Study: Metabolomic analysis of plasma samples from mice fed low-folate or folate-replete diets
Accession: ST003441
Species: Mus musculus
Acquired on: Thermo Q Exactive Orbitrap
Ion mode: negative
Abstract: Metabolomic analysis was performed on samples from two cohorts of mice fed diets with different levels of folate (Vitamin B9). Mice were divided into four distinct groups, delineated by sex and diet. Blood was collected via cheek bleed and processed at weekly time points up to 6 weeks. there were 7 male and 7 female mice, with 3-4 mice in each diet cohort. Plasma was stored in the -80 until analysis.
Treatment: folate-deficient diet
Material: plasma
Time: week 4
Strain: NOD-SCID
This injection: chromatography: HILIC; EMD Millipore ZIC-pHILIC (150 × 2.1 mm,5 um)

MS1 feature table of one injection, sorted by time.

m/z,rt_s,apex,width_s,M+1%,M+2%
694.769,1090,3.1e4,23,-,-
808.065,1090,2.6e4,11,-,-
727.765,1090,1.9e4,14,-,-
802.740,1091,2.1e5,20,-,-
401.371,1091,1.3e5,24,-,-
931.196,1091,4.8e4,20,-,-
760.755,1091,3.7e4,24,-,-
866.720,1091,3.4e4,10,-,-
914.702,1091,3.3e4,6,-,-
865.377,1091,3.3e4,9,-,-
843.387,1091,2.7e4,10,-,-
454.353,1091,2.2e4,8,-,-
794.733,1091,2.2e4,7,-,-
719.434,1091,1.9e4,8,-,-
841.725,1092,5.8e4,8,-,-
788.741,1092,4.8e4,26,-,-
100.989,1092,3.7e4,19,-,-
759.413,1092,2.2e4,7,-,-
821.722,1092,2.1e4,11,-,-
125.900,1093,1.2e5,56,-,-
799.732,1093,5.7e4,17,-,-
779.735,1093,4.8e4,6,-,-
890.049,1093,3.9e4,6,-,-
735.756,1093,3.6e4,7,-,-
351.891,1093,3.3e4,11,-,-
620.787,1093,3.2e4,11,-,-
450.843,1093,2.9e4,16,-,-
868.061,1093,2.5e4,8,-,-
900.698,1093,2.2e4,6,-,-
715.758,1093,2.1e4,7,-,-
760.086,1093,2.1e4,6,-,-
746.749,1094,5.0e4,27,-,-
854.728,1094,4.0e4,7,-,-
762.095,1094,3.2e4,7,-,-
784.084,1094,3.2e4,8,-,-
364.874,1094,2.9e4,14,-,-
947.688,1094,2.5e4,6,-,-
291.896,1094,2.2e4,14,-,-
523.822,1094,2.1e4,12,-,-
816.744,1096,5.6e4,11,-,-
819.405,1096,4.8e4,6,-,-
673.770,1096,4.3e4,10,-,-
869.726,1096,4.3e4,8,-,-
94.983,1096,4.1e4,23,-,-
797.416,1096,3.9e4,6,-,-
905.696,1096,2.9e4,12,-,-
922.707,1096,2.7e4,8,-,-
780.751,1096,2.4e4,10,-,-
609.792,1096,2.1e4,6,-,-
503.824,1096,2.0e4,10,-,-
604.811,1097,8.8e4,8,-,-
763.763,1097,7.8e4,10,-,-
730.775,1097,7.8e4,8,-,-
710.779,1097,7.2e4,10,-,-
373.886,1097,3.9e4,16,-,-
889.723,1097,3.6e4,8,-,-
830.729,1097,2.9e4,29,-,-
748.764,1097,2.6e4,6,-,-
311.892,1097,2.6e4,12,-,-
657.795,1098,1.0e5,7,-,-
551.828,1098,9.9e4,10,-,-
624.809,1098,8.7e4,8,-,-
677.793,1098,8.3e4,8,-,-
571.826,1098,6.7e4,10,-,-
783.757,1098,6.4e4,8,-,-
836.743,1098,5.3e4,8,-,-
375.870,1098,3.8e4,16,-,-
518.841,1098,3.5e4,8,-,-
495.836,1098,3.1e4,18,-,-
336.891,1098,3.0e4,13,-,-
540.820,1098,2.7e4,16,-,-
646.788,1098,2.7e4,19,-,-
356.886,1098,2.7e4,16,-,-
331.895,1098,2.7e4,18,-,-
434.857,1098,2.7e4,20,-,-
389.872,1098,2.4e4,18,-,-
393.384,1098,2.3e4,9,76,-
303.904,1098,1.8e4,7,-,-
339.900,1099,1.7e5,10,-,-
596.825,1099,1.5e5,11,14,-
808.757,1099,1.3e5,10,-,-
914.723,1099,8.1e4,10,-,-
702.792,1099,8.1e4,9,-,-
286.917,1099,7.1e4,9,-,-
355.874,1099,4.6e4,12,-,-
840.706,1099,3.9e4,13,-,-
562.801,1099,3.9e4,26,-,-
628.774,1099,3.9e4,27,-,-
722.788,1099,3.7e4,6,-,-
376.890,1099,3.0e4,12,-,-
669.803,1099,3.0e4,9,-,-
649.808,1099,2.9e4,7,-,-
445.864,1099,2.9e4,11,-,-
775.770,1099,2.8e4,9,-,-
340.402,1099,2.1e4,7,-,-
474.849,1099,2.0e4,18,-,-
417.977,1099,1.9e4,12,-,-
442.856,1099,1.8e4,23,-,-
490.859,1100,1.3e5,13,-,-
530.852,1100,7.9e4,12,-,-
543.841,1100,5.7e4,9,-,-
898.748,1100,4.5e4,7,-,-
616.823,1100,3.6e4,9,-,-
608.833,1100,3.2e4,12,-,-
510.856,1100,2.9e4,9,-,-
734.738,1100,2.5e4,19,-,-
424.888,1102,2.1e5,12,-,-
351.909,1102,1.0e5,9,-,-
408.856,1102,6.0e4,22,-,-
792.784,1102,5.6e4,10,-,-
331.913,1102,5.2e4,12,-,-
563.839,1102,3.2e4,10,39,-
588.838,1102,2.9e4,7,-,-
351.409,1102,1.8e4,7,-,-
252.951,1103,1.2e5,12,-,-
580.851,1103,7.7e4,11,-,-
474.886,1103,7.0e4,11,-,-
376.908,1103,6.1e4,10,-,-
296.941,1103,5.4e4,12,-,-
211.958,1103,3.6e4,22,-,-
776.809,1103,3.3e4,7,-,-
535.854,1103,3.1e4,7,-,-
686.818,1103,2.5e4,9,-,-
882.775,1103,2.5e4,11,-,-
368.921,1104,1.6e5,11,-,-
408.914,1104,9.0e4,12,-,-
514.878,1104,4.0e4,13,-,-
502.868,1104,2.8e4,10,-,-
555.852,1104,2.5e4,6,-,-
423.887,1104,2.1e4,15,-,-
547.863,1104,2.0e4,6,-,-
302.949,1105,1.4e5,12,-,-
343.922,1105,5.6e4,9,-,-
564.877,1105,3.5e4,10,-,-
383.894,1105,2.9e4,19,-,-
335.936,1105,2.9e4,7,-,-
317.922,1105,2.8e4,19,-,-
323.926,1105,2.7e4,10,-,-
367.921,1105,2.5e4,12,-,-
301.948,1105,2.3e4,13,-,-
407.913,1105,2.2e4,10,-,-
494.882,1105,2.2e4,5,-,-
376.408,1105,1.9e4,10,-,-
196.985,1107,1.2e5,13,-,-
262.957,1107,1.1e5,12,-,-
236.977,1107,5.6e4,10,-,-
392.940,1107,3.7e4,10,-,-
458.912,1107,2.6e4,10,-,-
195.984,1107,2.1e4,18,-,-
277.930,1107,2.0e4,19,-,-
352.948,1108,5.8e4,10,-,-
125.005,1108,4.1e4,18,-,-
286.975,1108,3.8e4,12,-,-
246.983,1108,2.5e4,9,-,-
399.868,1108,2.1e4,19,-,-
498.904,1108,1.9e4,10,-,-
131.013,1109,7.7e4,13,-,-
461.838,1109,2.2e4,23,-,-
106.994,1109,1.9e4,24,-,-
172.966,1109,1.8e4,9,-,-
469.825,1109,1.8e4,13,-,-
522.807,1110,5.4e4,24,-,-
333.896,1110,2.5e4,15,-,-
221.004,1110,1.8e4,9,-,-
418.841,1110,1.8e4,30,-,-
350.871,1111,1.9e5,38,-,-
416.843,1111,1.7e5,32,-,-
230.931,1111,2.6e4,16,-,-
644.747,1111,2.6e4,22,-,-
293.904,1111,2.2e4,17,-,-
424.830,1111,2.1e4,16,-,-
402.868,1111,2.1e4,13,-,-
140.940,1111,1.8e4,17,-,-
138.942,1113,1.8e5,18,-,-
456.836,1113,9.0e4,28,-,-
312.876,1113,3.2e4,24,-,-
578.775,1113,2.4e4,17,-,-
296.902,1113,2.3e4,18,-,-
660.721,1113,2.3e4,13,-,-
477.812,1113,1.8e4,9,-,-
472.809,1114,7.4e4,18,-,-
554.756,1114,3.1e4,15,-,-
750.715,1114,2.0e4,12,-,-
336.896,1114,2.0e4,11,-,-
432.817,1115,1.3e5,19,-,-
342.826,1115,1.2e5,16,-,-
139.976,1115,6.2e4,21,-,-
246.904,1115,3.8e4,23,-,-
206.912,1115,3.6e4,33,-,-
227.932,1115,2.8e4,21,-,-
74.968,1115,2.2e4,16,-,-
352.869,1115,2.1e4,29,-,-
450.789,1115,2.0e4,16,-,-
594.748,1115,2.0e4,16,-,-
326.852,1116,2.1e5,22,-,-
156.952,1116,9.3e4,26,-,-
448.791,1116,8.1e4,15,-,-
118.958,1116,6.6e4,17,-,-
182.932,1116,5.3e4,24,-,-
488.783,1116,5.1e4,16,-,-
222.924,1116,5.0e4,17,-,-
154.916,1116,3.3e4,15,-,-
198.906,1116,3.2e4,17,-,-
358.800,1116,3.0e4,12,-,-
368.843,1116,2.9e4,21,-,-
172.918,1116,2.4e4,19,-,-
466.805,1116,2.4e4,22,-,-
384.817,1116,2.3e4,16,-,-
309.878,1116,1.8e4,13,-,-
382.819,1117,9.3e4,17,-,-
276.854,1117,9.1e4,13,-,-
236.862,1117,8.2e4,12,-,-
538.781,1117,5.1e4,21,-,-
200.942,1117,4.9e4,26,-,-
328.850,1117,4.2e4,18,-,-
504.757,1117,3.6e4,10,-,-
434.815,1117,3.0e4,18,-,-
344.824,1117,2.7e4,15,-,-
162.948,1117,1.9e4,17,-,-
278.852,1117,1.9e4,15,-,-
360.827,1117,1.8e4,13,-,-
398.793,1119,4.0e4,13,-,-
464.765,1119,3.9e4,12,-,-
570.730,1119,1.9e4,13,-,-
366.845,1120,1.7e5,21,-,-
178.935,1120,1.5e5,35,-,-
222.886,1120,5.4e4,16,-,-
114.936,1120,5.1e4,10,-,-
94.984,1120,2.2e4,39,-,-
121.030,1121,2.2e5,13,-,-
262.878,1121,4.7e4,17,-,-
270.894,1122,2.1e4,44,-,-
344.865,1122,2.0e4,26,-,-
262.904,1122,1.9e4,17,-,-
114.936,1124,5.9e4,9,-,-
450.831,1126,1.9e4,35,-,-
410.825,1127,1.9e4,32,-,-
498.799,1130,1.8e4,21,-,-
114.936,1133,5.6e4,17,-,-
482.825,1134,1.9e4,51,-,-
433.950,1134,1.8e4,41,-,-
437.827,1136,2.1e4,32,-,-
79.957,1139,1.9e4,49,-,-
157.910,1142,2.9e4,26,-,-
434.843,1144,2.2e4,29,-,-
158.909,1145,3.9e4,49,-,-
160.910,1145,3.6e4,43,-,-
125.900,1148,5.8e4,6,-,-
96.978,1149,1.2e5,10,-,-
125.900,1160,7.2e4,12,-,-
125.900,1171,6.6e4,34,-,-
114.936,1172,5.4e4,27,-,-
114.936,1176,4.6e4,5,-,-
172.966,1181,1.8e4,11,-,-
94.984,1184,2.2e4,13,-,-
172.951,1193,1.9e4,34,-,-
